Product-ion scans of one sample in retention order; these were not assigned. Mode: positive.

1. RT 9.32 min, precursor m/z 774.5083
strong (>30%): 774.506
weak (<5%): 123.041 123.079 124.083 133.085 137.058 166.091 177.112 179.069 181.085 183.064 195.103 197.081 209.081 211.096 223.097 235.134 237.111 251.127 253.107 255.120 269.137 271.117 283.115 295.154 329.161 341.159 381.187 385.181 387.202 397.187 399.202 401.180 403.197 443.224 453.215

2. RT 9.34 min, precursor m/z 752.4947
strong (>30%): 752.494
weak (<5%): 89.060 95.085 97.065 123.042 123.081 133.086 137.058 177.089 177.112 179.106 181.084 183.102 193.083 195.100 197.079 209.080 211.098 223.094 237.109 255.122 267.119 281.136 311.148 313.162 329.159 353.158 387.202 393.191 403.198 409.220 415.199 425.220 439.229 443.227 694.582

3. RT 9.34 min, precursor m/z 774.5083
strong (>30%): 774.505
weak (<5%): 89.060 97.065 123.042 123.080 133.086 137.058 177.112 181.084 193.084 195.100 197.080 209.080 211.097 223.096 237.112 239.128 251.128 253.108 255.122 267.120 269.137 281.137 293.137 311.149 323.148 329.157 341.158 385.188 397.187 399.202 403.198 411.197 415.195 441.212 457.236

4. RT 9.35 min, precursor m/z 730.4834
strong (>30%): 730.481
weak (<5%): 89.060 123.042 123.081 124.081 133.087 137.058 144.076 177.111 181.084 183.062 193.083 195.099 197.080 209.080 223.094 237.112 239.092 253.108 255.123 267.124 281.136 311.149 313.164 329.160 351.178 367.175 369.190 377.216 385.185 387.205 397.188 399.199 411.199 712.595 728.586

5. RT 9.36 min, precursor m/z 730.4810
strong (>30%): 730.480
weak (<5%): 89.059 97.066 99.044 123.044 123.079 133.086 137.058 177.112 179.068 181.085 183.063 193.084 195.101 197.081 209.080 221.117 223.094 235.130 237.112 251.126 253.107 255.122 267.123 283.116 297.135 311.146 329.162 341.158 353.160 369.190 385.184 387.197 415.196 421.243 425.216

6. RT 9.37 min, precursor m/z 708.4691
strong (>30%): 708.467
weak (<5%): 89.060 109.066 109.102 111.082 123.041 123.079 133.086 137.059 137.095 177.089 177.113 181.084 184.073 195.101 197.078 209.079 211.096 223.095 237.110 255.121 267.121 271.116 293.140 295.156 309.129 311.150 323.149 327.177 329.157 341.162 385.186 387.202 403.198 694.579 705.359

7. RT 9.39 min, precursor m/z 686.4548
strong (>30%): 686.454
weak (<5%): 89.060 123.043 123.080 133.085 137.058 144.077 166.091 177.114 179.067 181.084 183.064 193.083 195.099 197.080 209.080 221.117 223.096 237.111 251.128 253.106 255.121 267.121 295.113 295.155 309.133 311.149 313.160 323.152 329.159 341.159 369.193 381.191 383.170 385.188 387.202

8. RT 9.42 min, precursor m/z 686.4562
strong (>30%): 686.455
weak (<5%): 123.042 123.081 133.086 137.057 144.078 179.107 181.086 183.065 193.084 195.100 197.080 209.080 211.097 221.119 223.095 235.133 237.111 251.127 255.123 309.132 309.169 311.150 323.148 325.161 327.142 329.161 341.159 353.158 367.172 369.190 381.190 383.170 385.185 387.206 397.185

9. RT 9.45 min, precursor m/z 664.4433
strong (>30%): 664.443
weak (<5%): 97.064 99.044 109.102 113.060 123.042 123.080 133.087 137.059 139.075 153.055 166.091 177.089 177.114 179.107 181.084 182.091 183.064 193.084 197.082 209.080 221.118 237.111 255.124 267.120 283.116 309.133 313.162 325.165 329.160 341.160 343.178 349.163 385.185 524.504 661.507

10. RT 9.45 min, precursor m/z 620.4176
strong (>30%): 477.993 540.011 558.022 620.415
medium (5-30%): 289.944 331.956 351.963 393.974 413.981 415.976 455.991 457.987 475.997 541.014
weak (<5%): 269.939 290.928 333.952 353.959 373.968

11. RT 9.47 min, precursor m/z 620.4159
strong (>30%): 477.993 540.010 558.020 620.415
medium (5-30%): 289.946 331.956 351.962 353.957 393.975 413.979 415.975 455.990 457.987 475.997 541.013
weak (<5%): 269.939 287.950 290.929 395.971 478.989 559.024

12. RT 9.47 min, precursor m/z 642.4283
strong (>30%): 642.428
medium (5-30%): 123.042 137.058 329.158 341.161
weak (<5%): 123.081 133.086 164.080 179.107 181.084 183.063 193.084 195.099 197.079 207.100 209.078 223.097 237.111 251.128 255.121 265.144 267.119 279.125 281.138 307.153 309.133 311.145 313.162 323.149 325.164 339.145 353.162 355.174 369.190 385.185 397.180

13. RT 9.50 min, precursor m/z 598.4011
strong (>30%): 598.401
weak (<5%): 99.045 109.100 123.041 123.081 137.058 139.076 153.089 163.076 177.093 179.067 181.084 183.063 193.083 195.100 197.078 209.079 221.116 223.094 235.133 237.111 251.128 255.123 265.107 267.121 295.115 295.150 307.152 309.171 313.166 323.148 325.163 329.159 341.160 351.178 353.158

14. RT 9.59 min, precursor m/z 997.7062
strong (>30%): 997.706
medium (5-30%): 123.042 123.081 255.121
weak (<5%): 95.085 97.065 99.045 113.060 115.075 137.058 141.090 165.090 169.085 179.070 181.083 191.069 193.083 195.099 197.078 209.079 211.096 237.113 253.106 265.141 267.126 283.114 369.197 415.197 427.194 461.225 471.226 489.242 499.258 561.259 622.033 995.555

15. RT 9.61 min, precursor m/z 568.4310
strong (>30%): 107.086 119.085 121.102 123.042 123.081 131.087 133.101 135.118 137.057 137.096 145.101 147.118 157.101 159.118 171.118 173.132 175.148 181.086 183.117 185.133 193.083 195.113 197.133 199.148 209.079 209.133 223.094 255.125 282.280 310.311 311.147 323.148 329.159 338.263 476.367 568.430

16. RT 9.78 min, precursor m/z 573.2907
strong (>30%): 123.042 123.081 137.058 181.084 197.078 223.095 239.126 255.122 313.162 329.159 571.470
medium (5-30%): 97.064 99.044 125.060 139.074 153.091 165.053 179.069 183.065 193.087 195.099 209.080 211.094 235.134 237.112 239.091 253.104 253.143 265.140 267.120 293.137 311.146 325.163 515.445 571.303 573.294

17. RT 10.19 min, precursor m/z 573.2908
strong (>30%): 123.042 123.081 137.057 139.075 181.085 183.063 195.100 197.080 209.078 211.095 237.112 253.107 255.121 267.122 295.152 313.162 329.160 571.471 573.295
medium (5-30%): 97.065 99.043 123.116 124.086 137.097 177.088 179.105 193.085 223.093 251.126 253.140 265.105 269.138 297.134 311.148 515.445 571.310

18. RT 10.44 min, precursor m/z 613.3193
strong (>30%): 123.042 123.081 137.058 137.097 163.074 181.084 183.064 193.085 195.098 197.077 209.079 223.095 237.111 255.121 311.147 313.164 325.164 329.158 341.159
medium (5-30%): 97.065 121.063 121.100 169.086 177.088 179.104 221.114 251.124 253.107 267.124 295.117 295.152 309.133 309.167 351.180 611.337 613.321

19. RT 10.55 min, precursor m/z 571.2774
strong (>30%): 123.041 123.081 124.087 137.057 137.098 181.084 183.063 195.099 197.080 209.078 237.111 255.121 267.121 311.148 313.162 329.158
medium (5-30%): 97.065 99.043 109.100 121.101 123.117 139.076 165.091 179.069 179.106 191.106 211.092 223.096 239.090 251.128 253.107 295.153 297.132 309.132 325.164 569.298

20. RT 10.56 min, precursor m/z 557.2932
strong (>30%): 95.085 121.102 123.042 123.080 124.087 137.058 137.095 181.084 183.063 195.100 197.080 209.081 223.095 237.110 255.121 264.270 295.152 311.147 313.164
medium (5-30%): 97.064 101.059 109.064 109.101 125.059 139.075 165.054 165.090 177.090 179.104 221.116 235.135 253.106 267.123 329.161 555.283 557.291

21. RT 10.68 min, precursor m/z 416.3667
strong (>30%): 151.075 416.365
medium (5-30%): 123.080 150.068 152.081 177.092 191.107
weak (<5%): 205.122

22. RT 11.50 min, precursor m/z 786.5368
strong (>30%): 124.087 551.330 607.392 663.454
medium (5-30%): 123.042 123.080 125.090 137.057 195.101 329.158 387.200 495.268 496.275 552.335 608.397 664.458
weak (<5%): 181.084 255.122

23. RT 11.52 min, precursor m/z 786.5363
strong (>30%): 124.087 495.268 551.329 607.393 663.455
medium (5-30%): 125.089 496.271 552.334 608.396 609.402 664.459
weak (<5%): 181.084 255.120 553.341

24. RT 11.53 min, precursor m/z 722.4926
strong (>30%): 495.268 551.331 552.334 607.393 608.396 663.455 664.459
medium (5-30%): 439.206 496.271 497.275 553.335 609.399 665.460 685.439
weak (<5%): 686.438

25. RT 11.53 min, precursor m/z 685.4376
strong (>30%): 685.437
medium (5-30%): 123.080 329.157
weak (<5%): 99.044 109.099 111.080 113.059 121.062 123.042 123.116 124.086 137.057 137.095 139.077 169.087 177.093 179.108 181.081 195.100 197.080 207.100 223.094 237.108 251.127 255.119 267.120 311.145 313.166 325.164 339.181 369.190 381.187 385.190 387.200 683.435 683.584

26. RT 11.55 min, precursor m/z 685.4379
strong (>30%): 685.438
weak (<5%): 97.064 99.044 109.101 111.081 113.062 123.042 123.080 123.116 124.086 137.059 149.095 165.092 179.066 179.105 181.083 183.062 193.084 195.101 197.078 209.078 251.125 253.105 255.120 311.145 313.161 325.164 329.157 369.187 381.193 383.208 385.185 387.202 397.181 683.363 683.589

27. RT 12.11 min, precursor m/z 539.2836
strong (>30%): 282.281
medium (5-30%): 99.045 113.060 119.087 121.064 121.104 123.041 123.080 124.087 133.101 145.102 177.088 179.107 181.083 183.062 195.099 197.078 209.080 223.095 235.129 237.111 251.126 255.123 256.265 267.121 279.118 281.298 283.283 284.293 295.116 295.157 299.306 307.150 349.195 537.245 539.284

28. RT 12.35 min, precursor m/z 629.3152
strong (>30%): 123.042 137.056 181.083 195.100 197.079 209.079 255.121 313.164 329.158 341.157
medium (5-30%): 138.066 139.075 177.090 179.069 183.061 193.084 211.093 223.092 237.110 251.126 253.106 265.107 283.116 295.112 307.155 309.130 311.144 323.147 325.165 327.142 330.163 343.171 369.189 385.184 627.308 629.321

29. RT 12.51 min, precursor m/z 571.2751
strong (>30%): 123.042 137.059 181.084 183.063 195.101 197.079 209.079 223.095 237.110 255.121 311.148 313.163 325.162 329.159
medium (5-30%): 121.061 138.063 163.073 177.087 179.069 193.084 207.101 221.117 239.124 251.088 251.127 253.142 267.123 283.117 295.151 297.134 307.151 309.169 327.142 341.165 569.298 571.278

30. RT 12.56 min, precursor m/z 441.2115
strong (>30%): 121.063 123.042 137.058 177.089 179.068 181.083 183.063 193.085 195.100 197.079 209.079 223.096 235.130 237.111 251.125 255.123 295.153 439.228
medium (5-30%): 124.088 164.083 165.052 179.104 197.117 221.116 238.116 251.089 253.105 267.122 281.138 283.119 293.139 307.157 311.147 313.167 379.213 441.214

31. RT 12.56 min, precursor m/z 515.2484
strong (>30%): 123.041 137.057 181.084 195.100 197.079 209.078 237.110 253.102 255.121 267.120
medium (5-30%): 125.021 153.053 165.053 169.049 177.089 179.069 179.104 183.064 193.084 207.100 211.096 221.114 223.095 239.092 239.128 251.126 253.143 265.142 269.136 295.154 309.168 313.161 325.163 383.213 513.271 513.358

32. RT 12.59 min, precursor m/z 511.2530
strong (>30%): 123.042 137.057 193.083 197.077 209.078 223.096 237.110 265.105 267.119
medium (5-30%): 121.061 124.086 163.072 165.091 179.070 179.103 181.084 191.068 195.100 211.096 235.130 249.110 251.091 251.126 253.103 253.143 255.118 269.137 277.142 279.122 279.155 281.135 293.136 295.152 323.147 509.273 511.249

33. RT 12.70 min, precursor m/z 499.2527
strong (>30%): 123.042 137.059 179.069 181.084 183.064 195.099 197.077 209.078 223.094 235.132 237.111 255.121 295.152 497.273
medium (5-30%): 163.074 165.052 177.088 179.106 193.080 211.096 221.116 237.146 239.088 239.127 249.110 251.091 251.126 253.105 267.119 277.143 279.122 283.116 351.180 367.173 369.190 497.230

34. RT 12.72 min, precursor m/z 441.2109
strong (>30%): 121.063 123.041 137.057 179.069 179.104 181.084 183.064 195.100 209.078 237.111 251.126 255.120 439.226
medium (5-30%): 138.065 163.072 177.089 191.068 193.083 197.079 211.095 223.094 235.130 237.146 238.115 239.089 251.091 253.104 267.121 283.116 293.138 295.155 309.133 311.148 325.164 369.191 441.208

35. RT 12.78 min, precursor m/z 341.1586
strong (>30%): 123.040 183.062 209.079
medium (5-30%): 95.047 121.064 125.021 151.077 165.052 165.088 177.088 179.069 181.084 191.069 193.084 197.078 207.106 210.081 211.095 223.095 235.133 237.104 249.115 251.091 251.127 255.126 311.109 339.174 341.157
weak (<5%): 147.079 149.057 153.052 155.066 163.074 235.094 267.120 281.098

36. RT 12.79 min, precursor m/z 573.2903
strong (>30%): 123.041 137.057 181.084 183.063 193.084 195.098 197.080 209.078 211.094 255.121 329.158
medium (5-30%): 121.062 179.106 207.101 223.095 235.133 237.111 239.128 251.087 253.106 253.141 267.119 269.136 271.114 283.118 295.151 297.133 311.148 313.164 323.151 325.165 341.159 443.232 571.309 571.492 573.286

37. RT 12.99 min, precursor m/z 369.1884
strong (>30%): 123.041 179.068 181.083 183.063 209.078 223.094 237.110 255.121 369.187
medium (5-30%): 95.049 121.062 125.022 135.079 137.057 163.070 164.079 165.053 177.090 179.105 195.099 197.079 221.116 235.129 238.113 239.094 251.127 253.104 265.140 277.140 279.122 293.138 295.152 309.130 309.168 367.173 367.210

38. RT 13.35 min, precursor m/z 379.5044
strong (>30%): 115.960 133.970
medium (5-30%): 72.938 74.931 99.043 123.076 153.022 157.020 165.089 171.007 172.861 172.991 181.080 186.973 190.996 202.972 208.962 213.022 213.041 226.898 227.036 227.923 246.928 247.931 274.933 288.928 293.180 295.978 311.948 316.946 318.802 331.961 332.937 351.964 353.954 371.966

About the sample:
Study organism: Homo sapiens
Acquired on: maXis
Preparation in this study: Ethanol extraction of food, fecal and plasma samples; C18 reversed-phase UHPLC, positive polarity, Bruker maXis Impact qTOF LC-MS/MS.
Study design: A foodomics reference dataset profiling metabolites of many foods, beverages, feces and plasma by untargeted LC-MS/MS. Each run is a different food item, so there is no designed comparison between conditions.
Sample: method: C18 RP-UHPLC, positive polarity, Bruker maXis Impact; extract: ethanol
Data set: CIAO C18-LC-MS/MS Positive Polarity
